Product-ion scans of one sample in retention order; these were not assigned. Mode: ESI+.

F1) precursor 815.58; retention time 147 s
Ion m/z & Height (%) \\
64.054 & 8 \\
78.939 & 1 \\
206.931 & 1 \\
250.314 & 1 \\
310.064 & 1 \\
328.307 & 1 \\
334.241 & 1 \\
449.516 & 1 \\
815.581 & 100 \\

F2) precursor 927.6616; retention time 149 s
Ion m/z & Height (%) \\
927.661 & 100 \\

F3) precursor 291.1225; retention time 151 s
Ion m/z & Height (%) \\
159.080 & 21 \\
161.096 & 8 \\
170.072 & 20 \\
171.080 & 13 \\
187.075 & 27 \\
189.091 & 13 \\
198.067 & 9 \\
199.075 & 9 \\
204.078 & 10 \\
216.078 & 25 \\
231.101 & 74 \\
249.112 & 100 \\
250.115 & 7 \\
291.123 & 36 \\

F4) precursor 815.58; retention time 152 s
Ion m/z & Height (%) \\
301.250 & 1 \\
334.923 & 1 \\
709.127 & 1 \\
815.581 & 100 \\

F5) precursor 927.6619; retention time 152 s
Ion m/z & Height (%) \\
927.661 & 100 \\

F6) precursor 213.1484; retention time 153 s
Ion m/z & Height (%) \\
55.055 & 21 \\
67.055 & 21 \\
71.050 & 62 \\
81.070 & 22 \\
83.086 & 33 \\
87.044 & 10 \\
93.070 & 16 \\
97.065 & 100 \\
97.101 & 68 \\
107.086 & 18 \\
109.101 & 14 \\
125.096 & 51 \\
195.138 & 33 \\
213.148 & 46 \\

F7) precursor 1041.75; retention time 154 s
Ion m/z & Height (%) \\
1040.745 & 84 \\
1041.747 & 100 \\

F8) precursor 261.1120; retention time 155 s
Ion m/z & Height (%) \\
63.938 & 7 \\
131.086 & 5 \\
141.070 & 10 \\
157.065 & 6 \\
159.081 & 11 \\
169.065 & 12 \\
170.072 & 5 \\
174.067 & 9 \\
186.067 & 14 \\
189.091 & 47 \\
201.091 & 100 \\
202.094 & 9 \\
219.101 & 58 \\
261.110 & 9 \\

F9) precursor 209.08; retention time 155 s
Ion m/z & Height (%) \\
55.019 & 36 \\
91.055 & 18 \\
93.034 & 28 \\
93.070 & 20 \\
95.049 & 15 \\
106.042 & 58 \\
121.065 & 71 \\
125.060 & 25 \\
133.101 & 17 \\
149.060 & 100 \\
153.091 & 23 \\
177.054 & 43 \\
181.085 & 15 \\
203.938 & 29 \\

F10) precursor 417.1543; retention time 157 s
Ion m/z & Height (%) \\
107.049 & 5 \\
114.091 & 21 \\
131.049 & 9 \\
145.064 & 4 \\
163.074 & 9 \\
167.070 & 100 \\
168.073 & 6 \\
173.059 & 23 \\
181.049 & 63 \\
182.053 & 4 \\
191.070 & 36 \\
205.085 & 5 \\
233.080 & 5 \\
271.060 & 4 \\

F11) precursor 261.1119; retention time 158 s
Ion m/z & Height (%) \\
63.916 & 16 \\
141.069 & 11 \\
157.065 & 6 \\
159.081 & 8 \\
169.065 & 10 \\
170.072 & 6 \\
174.067 & 7 \\
175.075 & 6 \\
186.067 & 16 \\
189.091 & 44 \\
201.091 & 100 \\
202.095 & 8 \\
219.101 & 61 \\
261.111 & 7 \\

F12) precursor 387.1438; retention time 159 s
Ion m/z & Height (%) \\
63.948 & 5 \\
114.092 & 10 \\
131.049 & 7 \\
137.060 & 100 \\
138.063 & 3 \\
151.039 & 18 \\
163.075 & 7 \\
167.070 & 15 \\
173.060 & 5 \\
181.049 & 33 \\
191.070 & 28 \\

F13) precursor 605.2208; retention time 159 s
Ion m/z & Height (%) \\
95.011 & 7 \\
113.021 & 13 \\
114.091 & 17 \\
163.075 & 6 \\
185.042 & 20 \\
201.037 & 8 \\
202.060 & 26 \\
203.052 & 100 \\
246.086 & 40 \\
247.093 & 7 \\
395.147 & 27 \\
425.158 & 13 \\
443.166 & 7 \\
605.219 & 58 \\

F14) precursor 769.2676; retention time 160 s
Ion m/z & Height (%) \\
95.011 & 7 \\
113.021 & 16 \\
175.037 & 6 \\
185.042 & 31 \\
201.036 & 17 \\
202.060 & 9 \\
203.052 & 100 \\
365.120 & 8 \\
381.117 & 6 \\
395.111 & 15 \\
410.133 & 76 \\
411.140 & 12 \\
559.191 & 8 \\
769.269 & 20 \\

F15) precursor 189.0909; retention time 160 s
Ion m/z & Height (%) \\
91.055 & 6 \\
105.070 & 5 \\
119.049 & 3 \\
129.070 & 8 \\
131.085 & 6 \\
133.101 & 4 \\
146.072 & 6 \\
148.052 & 4 \\
157.065 & 5 \\
161.060 & 35 \\
161.096 & 82 \\
162.099 & 5 \\
174.067 & 6 \\
189.091 & 100 \\

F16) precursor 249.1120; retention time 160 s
Ion m/z & Height (%) \\
129.070 & 10 \\
131.085 & 11 \\
157.065 & 7 \\
159.080 & 15 \\
161.059 & 100 \\
161.096 & 57 \\
162.063 & 5 \\
174.067 & 5 \\
187.075 & 11 \\
189.091 & 50 \\
190.094 & 5 \\
204.078 & 5 \\
231.101 & 6 \\
249.112 & 21 \\

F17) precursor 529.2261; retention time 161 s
Ion m/z & Height (%) \\
96.081 & 1 \\
114.091 & 17 \\
317.084 & 3 \\
333.078 & 4 \\
335.094 & 3 \\
377.105 & 33 \\
378.108 & 3 \\
469.203 & 14 \\
470.208 & 2 \\
529.224 & 100 \\

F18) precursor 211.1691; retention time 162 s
Ion m/z & Height (%) \\
71.050 & 56 \\
81.070 & 14 \\
93.070 & 9 \\
95.086 & 15 \\
105.070 & 32 \\
107.086 & 100 \\
109.101 & 11 \\
119.085 & 14 \\
123.117 & 9 \\
125.096 & 15 \\
133.101 & 15 \\
135.117 & 37 \\
167.070 & 9 \\
175.148 & 24 \\

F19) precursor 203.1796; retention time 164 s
Ion m/z & Height (%) \\
64.997 & 13 \\
81.070 & 25 \\
84.960 & 16 \\
95.086 & 47 \\
105.070 & 31 \\
107.086 & 22 \\
109.101 & 31 \\
119.085 & 40 \\
121.101 & 21 \\
123.117 & 13 \\
133.101 & 36 \\
147.117 & 69 \\
161.133 & 27 \\
203.179 & 100 \\

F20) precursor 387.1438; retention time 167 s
Ion m/z & Height (%) \\
103.054 & 3 \\
114.091 & 14 \\
131.049 & 7 \\
137.059 & 100 \\
138.063 & 3 \\
151.039 & 15 \\
163.075 & 6 \\
167.070 & 15 \\
173.060 & 6 \\
181.049 & 29 \\
191.070 & 21 \\
205.086 & 3 \\

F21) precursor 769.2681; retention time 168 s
Ion m/z & Height (%) \\
113.021 & 13 \\
114.091 & 11 \\
126.029 & 7 \\
177.052 & 6 \\
185.042 & 38 \\
201.037 & 24 \\
202.060 & 7 \\
203.052 & 64 \\
381.116 & 9 \\
395.108 & 8 \\
410.133 & 100 \\
411.139 & 24 \\
559.189 & 11 \\
769.259 & 7 \\

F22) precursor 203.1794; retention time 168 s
Ion m/z & Height (%) \\
63.998 & 17 \\
64.002 & 14 \\
81.070 & 32 \\
84.960 & 20 \\
95.086 & 62 \\
105.070 & 32 \\
107.086 & 30 \\
109.101 & 38 \\
119.086 & 40 \\
121.101 & 24 \\
133.101 & 44 \\
147.116 & 91 \\
161.132 & 22 \\
203.179 & 100 \\

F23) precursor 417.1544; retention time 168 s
Ion m/z & Height (%) \\
85.029 & 3 \\
107.049 & 4 \\
114.091 & 36 \\
131.049 & 13 \\
137.059 & 4 \\
145.064 & 4 \\
163.075 & 9 \\
167.070 & 100 \\
168.073 & 3 \\
173.059 & 28 \\
181.049 & 55 \\
182.053 & 4 \\
191.070 & 20 \\
233.081 & 4 \\

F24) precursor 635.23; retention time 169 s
Ion m/z & Height (%) \\
113.021 & 17 \\
114.091 & 23 \\
133.065 & 8 \\
161.060 & 51 \\
162.063 & 28 \\
185.042 & 17 \\
189.052 & 8 \\
193.085 & 9 \\
201.036 & 10 \\
203.052 & 45 \\
276.096 & 100 \\
277.104 & 34 \\
425.155 & 21 \\
635.228 & 41 \\

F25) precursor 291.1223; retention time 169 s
Ion m/z & Height (%) \\
81.070 & 25 \\
105.070 & 17 \\
107.086 & 16 \\
109.065 & 17 \\
135.080 & 22 \\
149.096 & 19 \\
159.080 & 17 \\
161.096 & 19 \\
170.072 & 17 \\
187.075 & 27 \\
216.078 & 33 \\
231.101 & 63 \\
249.111 & 100 \\
291.124 & 34 \\

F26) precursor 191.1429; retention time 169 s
Ion m/z & Height (%) \\
93.070 & 27 \\
103.054 & 37 \\
105.070 & 35 \\
107.085 & 50 \\
121.101 & 33 \\
131.049 & 29 \\
131.085 & 35 \\
133.101 & 92 \\
135.081 & 29 \\
145.101 & 27 \\
149.132 & 28 \\
163.075 & 32 \\
173.132 & 42 \\
191.143 & 100 \\

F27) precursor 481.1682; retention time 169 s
Ion m/z & Height (%) \\
53.054 & 5 \\
91.112 & 5 \\
96.081 & 8 \\
114.091 & 93 \\
173.150 & 5 \\
193.085 & 6 \\
209.164 & 8 \\
227.052 & 9 \\
245.062 & 6 \\
261.072 & 6 \\
276.096 & 100 \\
277.104 & 87 \\
322.249 & 6 \\
481.166 & 78 \\

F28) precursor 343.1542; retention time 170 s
Ion m/z & Height (%) \\
131.049 & 15 \\
137.059 & 24 \\
161.059 & 100 \\
163.075 & 19 \\
175.075 & 40 \\
233.096 & 17 \\
261.090 & 18 \\
265.085 & 52 \\
265.121 & 15 \\
278.093 & 15 \\
284.104 & 18 \\
293.116 & 49 \\
297.112 & 60 \\
311.127 & 65 \\

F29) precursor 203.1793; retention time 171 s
Ion m/z & Height (%) \\
81.070 & 30 \\
84.960 & 23 \\
93.070 & 15 \\
95.086 & 56 \\
105.070 & 43 \\
107.086 & 28 \\
109.101 & 43 \\
119.086 & 44 \\
121.101 & 25 \\
123.116 & 13 \\
133.101 & 45 \\
147.117 & 96 \\
161.132 & 33 \\
203.179 & 100 \\

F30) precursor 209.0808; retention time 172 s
Ion m/z & Height (%) \\
55.018 & 65 \\
91.054 & 20 \\
93.070 & 36 \\
103.054 & 28 \\
106.041 & 18 \\
121.065 & 83 \\
131.049 & 18 \\
145.028 & 30 \\
149.059 & 100 \\
177.054 & 68 \\
181.085 & 21 \\
191.070 & 30 \\
203.938 & 34 \\
209.080 & 21 \\

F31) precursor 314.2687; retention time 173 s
Ion m/z & Height (%) \\
81.070 & 9 \\
94.065 & 8 \\
95.086 & 8 \\
109.101 & 6 \\
116.071 & 13 \\
153.019 & 5 \\
208.206 & 16 \\
218.868 & 7 \\
260.237 & 7 \\
278.248 & 30 \\
283.097 & 7 \\
296.258 & 100 \\
297.262 & 9 \\
314.269 & 80 \\

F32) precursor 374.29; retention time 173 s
Ion m/z & Height (%) \\
94.065 & 12 \\
95.086 & 12 \\
114.091 & 70 \\
137.060 & 31 \\
138.063 & 10 \\
151.075 & 17 \\
189.091 & 12 \\
260.236 & 13 \\
278.247 & 45 \\
296.257 & 32 \\
314.270 & 18 \\
338.269 & 11 \\
356.279 & 29 \\
374.289 & 100 \\

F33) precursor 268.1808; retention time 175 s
Ion m/z & Height (%) \\
74.097 & 100 \\
175.123 & 13 \\
195.092 & 46 \\
268.181 & 15 \\

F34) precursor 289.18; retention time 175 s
Ion m/z & Height (%) \\
81.070 & 25 \\
121.065 & 29 \\
147.080 & 66 \\
159.080 & 30 \\
161.096 & 100 \\
171.080 & 80 \\
173.096 & 53 \\
185.096 & 28 \\
187.111 & 49 \\
197.095 & 42 \\
211.112 & 61 \\
213.127 & 34 \\
225.127 & 27 \\
253.158 & 81 \\

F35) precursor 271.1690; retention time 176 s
Ion m/z & Height (%) \\
147.080 & 75 \\
159.080 & 43 \\
161.096 & 54 \\
171.080 & 48 \\
173.096 & 56 \\
185.096 & 34 \\
187.111 & 51 \\
197.096 & 63 \\
211.111 & 78 \\
213.128 & 36 \\
224.119 & 29 \\
225.127 & 39 \\
253.158 & 100 \\
271.169 & 34 \\

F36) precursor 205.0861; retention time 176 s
Ion m/z & Height (%) \\
115.054 & 9 \\
117.070 & 41 \\
145.065 & 100 \\
146.068 & 7 \\
155.060 & 17 \\
161.060 & 6 \\
173.060 & 51 \\
174.062 & 4 \\
190.062 & 14 \\
205.086 & 7 \\

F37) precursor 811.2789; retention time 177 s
Ion m/z & Height (%) \\
95.011 & 9 \\
113.021 & 3 \\
137.060 & 3 \\
185.042 & 9 \\
185.057 & 4 \\
199.058 & 8 \\
202.060 & 12 \\
227.053 & 13 \\
243.045 & 6 \\
245.063 & 100 \\
410.133 & 41 \\
411.139 & 7 \\
811.274 & 3 \\

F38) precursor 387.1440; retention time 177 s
Ion m/z & Height (%) \\
81.034 & 5 \\
96.081 & 4 \\
109.029 & 4 \\
114.091 & 23 \\
131.049 & 5 \\
137.059 & 100 \\
138.063 & 4 \\
151.039 & 15 \\
163.075 & 4 \\
167.070 & 15 \\
173.060 & 5 \\
181.049 & 28 \\
191.070 & 19 \\

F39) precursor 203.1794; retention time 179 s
Ion m/z & Height (%) \\
64.047 & 16 \\
81.070 & 37 \\
84.960 & 17 \\
93.070 & 15 \\
95.086 & 52 \\
105.070 & 40 \\
107.086 & 27 \\
109.101 & 36 \\
119.086 & 36 \\
121.101 & 23 \\
133.101 & 44 \\
147.116 & 98 \\
161.132 & 30 \\
203.179 & 100 \\

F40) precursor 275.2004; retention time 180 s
Ion m/z & Height (%) \\
64.038 & 48 \\
81.070 & 41 \\
91.055 & 47 \\
93.070 & 25 \\
95.086 & 45 \\
105.070 & 78 \\
107.086 & 45 \\
119.085 & 74 \\
131.086 & 28 \\
133.101 & 92 \\
145.101 & 29 \\
147.116 & 80 \\
159.117 & 28 \\
275.200 & 100 \\

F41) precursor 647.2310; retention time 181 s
Ion m/z & Height (%) \\
131.049 & 6 \\
202.060 & 17 \\
227.052 & 8 \\
245.063 & 100 \\
246.086 & 20 \\
395.145 & 9 \\
425.155 & 7 \\
647.227 & 12 \\

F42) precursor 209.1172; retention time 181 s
Ion m/z & Height (%) \\
55.055 & 31 \\
67.055 & 34 \\
79.055 & 53 \\
81.070 & 45 \\
93.070 & 100 \\
95.086 & 95 \\
107.086 & 84 \\
121.065 & 39 \\
121.101 & 29 \\
135.117 & 80 \\
145.101 & 54 \\
149.059 & 39 \\
163.111 & 42 \\
203.938 & 47 \\

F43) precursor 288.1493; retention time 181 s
Ion m/z & Height (%) \\
94.065 & 9 \\
195.091 & 100 \\
196.095 & 7 \\
201.091 & 44 \\
202.094 & 11 \\
288.149 & 62 \\

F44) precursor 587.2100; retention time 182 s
Ion m/z & Height (%) \\
114.092 & 5 \\
241.097 & 2 \\
367.063 & 3 \\
376.124 & 3 \\
385.073 & 6 \\
398.047 & 3 \\
399.054 & 4 \\
407.149 & 5 \\
425.158 & 3 \\
440.851 & 3 \\
449.044 & 3 \\
508.668 & 3 \\
515.686 & 3 \\
587.205 & 100 \\

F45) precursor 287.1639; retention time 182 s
Ion m/z & Height (%) \\
195.091 & 26 \\
201.091 & 100 \\
202.094 & 8 \\

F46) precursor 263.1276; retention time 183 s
Ion m/z & Height (%) \\
128.062 & 4 \\
143.085 & 34 \\
171.080 & 50 \\
175.075 & 100 \\
176.078 & 6 \\
177.091 & 16 \\
203.106 & 17 \\
231.099 & 4 \\

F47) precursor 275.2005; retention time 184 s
Ion m/z & Height (%) \\
63.949 & 49 \\
69.070 & 22 \\
81.070 & 33 \\
91.054 & 26 \\
93.070 & 21 \\
95.086 & 20 \\
105.070 & 64 \\
107.086 & 23 \\
119.085 & 54 \\
133.101 & 79 \\
147.117 & 78 \\
159.116 & 23 \\
161.132 & 27 \\
275.200 & 100 \\

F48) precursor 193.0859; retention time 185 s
Ion m/z & Height (%) \\
93.070 & 9 \\
105.070 & 81 \\
107.086 & 12 \\
109.101 & 10 \\
115.055 & 9 \\
133.065 & 100 \\
133.101 & 23 \\
135.117 & 11 \\
137.060 & 10 \\
137.096 & 9 \\
161.059 & 82 \\
165.091 & 12 \\
175.148 & 15 \\
193.086 & 62 \\

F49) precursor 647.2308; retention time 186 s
Ion m/z & Height (%) \\
85.029 & 12 \\
133.064 & 8 \\
161.059 & 44 \\
161.999 & 5 \\
163.075 & 7 \\
167.070 & 100 \\
177.897 & 5 \\
193.085 & 9 \\
214.764 & 5 \\
245.062 & 8 \\
274.038 & 5 \\
308.347 & 7 \\
312.013 & 6 \\
395.130 & 7 \\

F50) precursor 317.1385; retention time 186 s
Ion m/z & Height (%) \\
189.054 & 13 \\
211.076 & 6 \\
211.111 & 23 \\
217.085 & 67 \\
229.087 & 5 \\
238.098 & 6 \\
239.106 & 100 \\
240.110 & 5 \\
242.093 & 17 \\
253.122 & 17 \\
255.101 & 5 \\
257.117 & 67 \\
281.117 & 31 \\
302.114 & 4 \\

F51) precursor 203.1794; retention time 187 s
Ion m/z & Height (%) \\
63.979 & 43 \\
69.070 & 16 \\
81.070 & 44 \\
84.960 & 30 \\
95.086 & 66 \\
105.070 & 38 \\
107.085 & 34 \\
109.101 & 43 \\
119.085 & 43 \\
121.101 & 28 \\
133.101 & 50 \\
147.117 & 95 \\
161.133 & 32 \\
203.179 & 100 \\

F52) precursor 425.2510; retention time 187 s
Ion m/z & Height (%) \\
64.004 & 61 \\
81.070 & 5 \\
109.100 & 4 \\
114.091 & 29 \\
425.252 & 100 \\

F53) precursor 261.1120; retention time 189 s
Ion m/z & Height (%) \\
105.070 & 5 \\
107.086 & 3 \\
109.065 & 4 \\
170.073 & 4 \\
173.096 & 4 \\
174.067 & 20 \\
175.075 & 100 \\
175.112 & 10 \\
176.079 & 5 \\
201.091 & 67 \\
217.085 & 68 \\
218.091 & 5 \\
243.099 & 3 \\
261.109 & 51 \\

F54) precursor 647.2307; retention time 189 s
Ion m/z & Height (%) \\
113.021 & 17 \\
131.049 & 17 \\
161.059 & 17 \\
163.076 & 8 \\
167.070 & 16 \\
185.042 & 30 \\
185.057 & 47 \\
203.053 & 9 \\
244.071 & 43 \\
246.086 & 100 \\
247.091 & 8 \\
261.112 & 8 \\
407.143 & 9 \\
647.229 & 39 \\

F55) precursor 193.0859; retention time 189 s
Ion m/z & Height (%) \\
81.070 & 16 \\
105.070 & 85 \\
107.086 & 15 \\
109.065 & 13 \\
109.101 & 16 \\
119.086 & 20 \\
133.065 & 100 \\
133.101 & 23 \\
135.117 & 21 \\
147.116 & 18 \\
161.059 & 88 \\
175.111 & 15 \\
175.148 & 21 \\
193.086 & 39 \\

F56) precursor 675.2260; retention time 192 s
Ion m/z & Height (%) \\
69.034 & 4 \\
105.070 & 4 \\
109.029 & 4 \\
133.065 & 16 \\
149.059 & 3 \\
161.059 & 100 \\
184.048 & 3 \\
191.069 & 11 \\
193.086 & 20 \\
215.067 & 15 \\
227.052 & 7 \\
243.046 & 3 \\
245.063 & 10 \\
274.080 & 8 \\

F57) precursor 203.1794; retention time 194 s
Ion m/z & Height (%) \\
69.070 & 19 \\
81.070 & 42 \\
84.960 & 18 \\
93.070 & 16 \\
95.086 & 52 \\
105.070 & 42 \\
107.086 & 27 \\
109.101 & 36 \\
119.086 & 45 \\
121.101 & 21 \\
133.101 & 41 \\
147.117 & 91 \\
161.132 & 29 \\
203.179 & 100 \\

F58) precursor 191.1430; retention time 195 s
Ion m/z & Height (%) \\
64.061 & 30 \\
71.050 & 35 \\
105.070 & 28 \\
107.086 & 77 \\
109.101 & 61 \\
121.101 & 74 \\
131.085 & 52 \\
133.101 & 57 \\
135.080 & 30 \\
145.101 & 22 \\
147.117 & 30 \\
149.132 & 21 \\
173.132 & 66 \\
191.143 & 100 \\

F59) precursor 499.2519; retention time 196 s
Ion m/z & Height (%) \\
379.208 & 16 \\
439.230 & 100 \\
440.233 & 19 \\
499.250 & 36 \\

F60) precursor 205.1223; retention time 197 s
Ion m/z & Height (%) \\
69.034 & 20 \\
95.049 & 9 \\
95.086 & 7 \\
107.085 & 5 \\
109.029 & 7 \\
109.065 & 100 \\
121.101 & 6 \\
135.117 & 5 \\
145.065 & 7 \\
145.101 & 9 \\
159.116 & 7 \\
163.111 & 8 \\
187.112 & 8 \\
205.122 & 11 \\

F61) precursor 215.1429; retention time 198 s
Ion m/z & Height (%) \\
69.070 & 5 \\
142.077 & 9 \\
145.101 & 14 \\
157.101 & 10 \\
159.080 & 17 \\
159.116 & 6 \\
173.096 & 53 \\
174.100 & 5 \\
175.111 & 12 \\
186.103 & 8 \\
187.111 & 18 \\
187.147 & 9 \\
200.119 & 9 \\
215.143 & 100 \\

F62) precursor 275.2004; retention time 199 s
Ion m/z & Height (%) \\
67.055 & 34 \\
79.055 & 25 \\
81.070 & 48 \\
91.054 & 42 \\
93.070 & 39 \\
95.086 & 33 \\
105.070 & 89 \\
107.086 & 41 \\
119.086 & 78 \\
131.085 & 26 \\
133.101 & 100 \\
145.101 & 38 \\
147.117 & 73 \\
275.200 & 67 \\

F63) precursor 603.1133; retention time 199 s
Ion m/z & Height (%) \\
135.044 & 19 \\
403.079 & 15 \\
431.110 & 8 \\
445.093 & 12 \\
475.102 & 100 \\
476.106 & 15 \\

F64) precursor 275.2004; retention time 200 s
Ion m/z & Height (%) \\
67.055 & 24 \\
79.055 & 23 \\
81.070 & 37 \\
91.055 & 42 \\
93.070 & 30 \\
95.086 & 30 \\
105.070 & 68 \\
107.086 & 32 \\
119.086 & 73 \\
131.086 & 23 \\
133.101 & 100 \\
145.101 & 30 \\
147.117 & 57 \\
275.200 & 83 \\

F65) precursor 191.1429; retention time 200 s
Ion m/z & Height (%) \\
93.070 & 28 \\
95.086 & 27 \\
105.070 & 33 \\
107.086 & 47 \\
109.101 & 24 \\
121.101 & 30 \\
131.085 & 38 \\
133.101 & 61 \\
135.080 & 89 \\
145.101 & 20 \\
149.132 & 24 \\
163.075 & 21 \\
173.132 & 50 \\
191.143 & 100 \\

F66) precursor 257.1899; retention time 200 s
Ion m/z & Height (%) \\
67.055 & 19 \\
81.070 & 25 \\
95.086 & 19 \\
131.086 & 48 \\
145.101 & 100 \\
157.101 & 28 \\
159.117 & 32 \\
171.117 & 24 \\
173.096 & 22 \\
183.117 & 18 \\
187.112 & 18 \\
197.132 & 22 \\
239.179 & 28 \\
257.190 & 63 \\

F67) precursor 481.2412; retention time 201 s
Ion m/z & Height (%) \\
169.047 & 5 \\
245.063 & 46 \\
246.066 & 1 \\
259.167 & 13 \\
277.179 & 3 \\
411.199 & 18 \\
412.204 & 3 \\
481.240 & 100 \\

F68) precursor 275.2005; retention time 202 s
Ion m/z & Height (%) \\
67.055 & 29 \\
79.055 & 28 \\
81.070 & 46 \\
91.055 & 41 \\
93.070 & 38 \\
95.086 & 34 \\
105.070 & 77 \\
107.086 & 38 \\
119.086 & 72 \\
131.085 & 24 \\
133.101 & 100 \\
145.101 & 30 \\
147.117 & 62 \\
275.200 & 66 \\

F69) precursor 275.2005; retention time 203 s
Ion m/z & Height (%) \\
79.055 & 22 \\
81.070 & 40 \\
91.054 & 39 \\
93.070 & 35 \\
95.086 & 32 \\
105.070 & 71 \\
107.086 & 39 \\
119.086 & 69 \\
121.101 & 26 \\
131.086 & 23 \\
133.101 & 100 \\
145.101 & 29 \\
147.117 & 69 \\
275.200 & 82 \\

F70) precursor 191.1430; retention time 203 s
Ion m/z & Height (%) \\
93.070 & 30 \\
95.086 & 31 \\
105.070 & 43 \\
107.086 & 50 \\
119.086 & 23 \\
121.101 & 46 \\
131.085 & 52 \\
133.101 & 100 \\
135.080 & 56 \\
145.101 & 29 \\
147.117 & 36 \\
149.132 & 40 \\
173.132 & 65 \\
191.143 & 98 \\

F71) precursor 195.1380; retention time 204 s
Ion m/z & Height (%) \\
67.055 & 7 \\
69.070 & 11 \\
79.055 & 6 \\
81.034 & 6 \\
81.070 & 14 \\
93.070 & 11 \\
95.086 & 9 \\
107.049 & 5 \\
107.086 & 6 \\
111.117 & 8 \\
118.925 & 6 \\
133.101 & 5 \\
135.117 & 10 \\
195.138 & 100 \\

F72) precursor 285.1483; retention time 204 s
Ion m/z & Height (%) \\
63.000 & 3 \\
201.091 & 100 \\
202.094 & 9 \\
225.090 & 4 \\
239.143 & 4 \\
252.114 & 19 \\
267.137 & 53 \\
268.140 & 6 \\
285.147 & 5 \\

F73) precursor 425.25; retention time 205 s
Ion m/z & Height (%) \\
95.086 & 2 \\
114.091 & 12 \\
203.052 & 59 \\
204.056 & 2 \\
425.250 & 100 \\

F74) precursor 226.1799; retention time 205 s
Ion m/z & Height (%) \\
55.055 & 24 \\
57.070 & 22 \\
67.055 & 26 \\
69.070 & 30 \\
81.070 & 70 \\
83.086 & 80 \\
93.070 & 33 \\
95.086 & 61 \\
97.101 & 56 \\
107.086 & 50 \\
121.101 & 38 \\
163.148 & 63 \\
180.174 & 100 \\
226.180 & 35 \\

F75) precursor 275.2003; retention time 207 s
Ion m/z & Height (%) \\
67.055 & 26 \\
81.070 & 40 \\
91.054 & 48 \\
93.070 & 35 \\
95.086 & 32 \\
105.070 & 77 \\
107.086 & 36 \\
119.085 & 79 \\
121.101 & 31 \\
133.101 & 100 \\
145.101 & 34 \\
147.117 & 81 \\
159.116 & 36 \\
275.200 & 98 \\

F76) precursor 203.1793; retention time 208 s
Ion m/z & Height (%) \\
81.070 & 29 \\
84.960 & 11 \\
93.070 & 14 \\
95.086 & 55 \\
105.070 & 24 \\
107.086 & 27 \\
109.101 & 43 \\
119.086 & 31 \\
121.101 & 29 \\
133.101 & 48 \\
147.117 & 65 \\
161.132 & 21 \\
175.148 & 16 \\
203.179 & 100 \\

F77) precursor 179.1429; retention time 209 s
Ion m/z & Height (%) \\
67.055 & 31 \\
81.070 & 75 \\
91.055 & 18 \\
93.070 & 31 \\
95.086 & 62 \\
97.065 & 18 \\
105.070 & 27 \\
119.086 & 45 \\
133.101 & 38 \\
134.956 & 19 \\
135.117 & 27 \\
161.132 & 79 \\
174.985 & 26 \\
179.143 & 100 \\

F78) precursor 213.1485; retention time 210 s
Ion m/z & Height (%) \\
55.055 & 21 \\
67.055 & 21 \\
71.050 & 60 \\
81.070 & 20 \\
83.086 & 31 \\
88.076 & 13 \\
93.070 & 16 \\
97.065 & 100 \\
97.101 & 66 \\
107.086 & 20 \\
109.101 & 12 \\
125.096 & 48 \\
195.138 & 30 \\
213.147 & 44 \\

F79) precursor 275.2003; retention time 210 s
Ion m/z & Height (%) \\
65.018 & 32 \\
69.070 & 31 \\
79.055 & 30 \\
81.070 & 56 \\
91.054 & 42 \\
93.070 & 38 \\
95.086 & 30 \\
105.070 & 79 \\
107.086 & 48 \\
119.086 & 89 \\
133.101 & 100 \\
145.101 & 33 \\
147.116 & 84 \\
275.200 & 94 \\

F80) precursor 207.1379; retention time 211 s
Ion m/z & Height (%) \\
97.065 & 28 \\
109.065 & 100 \\
111.081 & 78 \\
115.964 & 44 \\
119.086 & 28 \\
123.080 & 27 \\
147.117 & 46 \\
149.096 & 55 \\
151.075 & 54 \\
165.127 & 33 \\
171.117 & 28 \\
184.969 & 41 \\
189.127 & 52 \\
207.138 & 66 \\

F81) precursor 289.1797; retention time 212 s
Ion m/z & Height (%) \\
69.070 & 8 \\
81.070 & 15 \\
95.086 & 8 \\
119.086 & 11 \\
121.101 & 8 \\
135.080 & 9 \\
137.059 & 100 \\
147.117 & 8 \\
163.075 & 46 \\
165.127 & 87 \\
191.106 & 8 \\
203.106 & 91 \\
229.122 & 10 \\
289.179 & 23 \\

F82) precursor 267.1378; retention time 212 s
Ion m/z & Height (%) \\
95.049 & 10 \\
173.096 & 10 \\
195.117 & 11 \\
197.096 & 22 \\
209.095 & 20 \\
221.132 & 20 \\
224.119 & 40 \\
225.092 & 12 \\
225.126 & 12 \\
239.143 & 100 \\
240.147 & 10 \\
249.127 & 8 \\
252.114 & 19 \\
267.137 & 16 \\

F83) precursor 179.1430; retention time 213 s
Ion m/z & Height (%) \\
67.055 & 14 \\
81.070 & 50 \\
91.054 & 13 \\
93.070 & 23 \\
95.086 & 40 \\
105.070 & 22 \\
107.086 & 23 \\
119.086 & 36 \\
121.101 & 14 \\
133.101 & 46 \\
135.117 & 25 \\
161.096 & 20 \\
161.132 & 79 \\
179.143 & 100 \\

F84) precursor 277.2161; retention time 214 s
Ion m/z & Height (%) \\
67.055 & 48 \\
69.070 & 38 \\
79.055 & 53 \\
81.070 & 76 \\
93.070 & 100 \\
95.086 & 55 \\
107.086 & 72 \\
109.101 & 47 \\
119.085 & 41 \\
121.101 & 50 \\
133.101 & 35 \\
135.117 & 52 \\
147.117 & 36 \\
277.215 & 68 \\

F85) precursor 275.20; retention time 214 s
Ion m/z & Height (%) \\
69.071 & 28 \\
81.070 & 40 \\
91.055 & 32 \\
93.070 & 34 \\
95.086 & 34 \\
105.070 & 74 \\
107.086 & 37 \\
119.086 & 84 \\
131.085 & 29 \\
133.101 & 100 \\
135.080 & 25 \\
145.101 & 26 \\
147.117 & 61 \\
275.200 & 90 \\

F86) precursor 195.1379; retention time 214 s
Ion m/z & Height (%) \\
67.055 & 46 \\
79.055 & 29 \\
81.034 & 22 \\
81.070 & 100 \\
91.055 & 28 \\
93.070 & 68 \\
95.086 & 44 \\
107.086 & 34 \\
133.101 & 45 \\
135.117 & 63 \\
149.132 & 26 \\
159.116 & 24 \\
177.127 & 19 \\
195.138 & 24 \\

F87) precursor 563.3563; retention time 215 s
Ion m/z & Height (%) \\
209.115 & 4 \\
261.145 & 6 \\
279.156 & 11 \\
319.186 & 4 \\
345.203 & 6 \\
363.214 & 25 \\
403.245 & 12 \\
429.260 & 14 \\
447.273 & 36 \\
448.273 & 6 \\
531.327 & 42 \\
532.327 & 11 \\
545.343 & 21 \\
563.356 & 100 \\

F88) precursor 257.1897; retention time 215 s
Ion m/z & Height (%) \\
69.070 & 7 \\
95.086 & 7 \\
109.101 & 7 \\
121.065 & 100 \\
123.117 & 15 \\
131.085 & 6 \\
135.080 & 6 \\
145.101 & 8 \\
147.080 & 11 \\
161.096 & 41 \\
173.096 & 17 \\
187.112 & 19 \\
201.127 & 6 \\
257.190 & 8 \\

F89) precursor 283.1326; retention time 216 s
Ion m/z & Height (%) \\
213.091 & 42 \\
222.104 & 16 \\
223.111 & 43 \\
225.090 & 39 \\
227.142 & 21 \\
231.901 & 13 \\
237.127 & 48 \\
240.114 & 33 \\
241.122 & 33 \\
250.098 & 26 \\
255.138 & 100 \\
265.122 & 85 \\
268.109 & 70 \\
283.132 & 29 \\

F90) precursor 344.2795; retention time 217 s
Ion m/z & Height (%) \\
74.061 & 3 \\
81.070 & 4 \\
94.065 & 25 \\
95.086 & 9 \\
100.076 & 4 \\
109.101 & 3 \\
196.206 & 5 \\
248.237 & 22 \\
256.227 & 14 \\
266.248 & 26 \\
284.258 & 4 \\
308.259 & 29 \\
326.269 & 31 \\
344.279 & 100 \\

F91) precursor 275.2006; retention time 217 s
Ion m/z & Height (%) \\
81.070 & 47 \\
91.055 & 45 \\
93.070 & 27 \\
95.086 & 29 \\
105.070 & 71 \\
107.086 & 31 \\
119.085 & 78 \\
131.085 & 27 \\
133.101 & 81 \\
145.101 & 24 \\
147.117 & 68 \\
149.096 & 25 \\
159.117 & 25 \\
275.200 & 100 \\

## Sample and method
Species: Euphorbiaceae
Acquired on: Q-Exactive Plus
Preparation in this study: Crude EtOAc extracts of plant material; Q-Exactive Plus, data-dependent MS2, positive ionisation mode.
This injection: setting: New Caledonia; extract: ethyl acetate; material: plant crude extract; method: Q-Exactive Plus, ddMS2, positive mode
Title: New Caledonian Euphorbiaceae part1
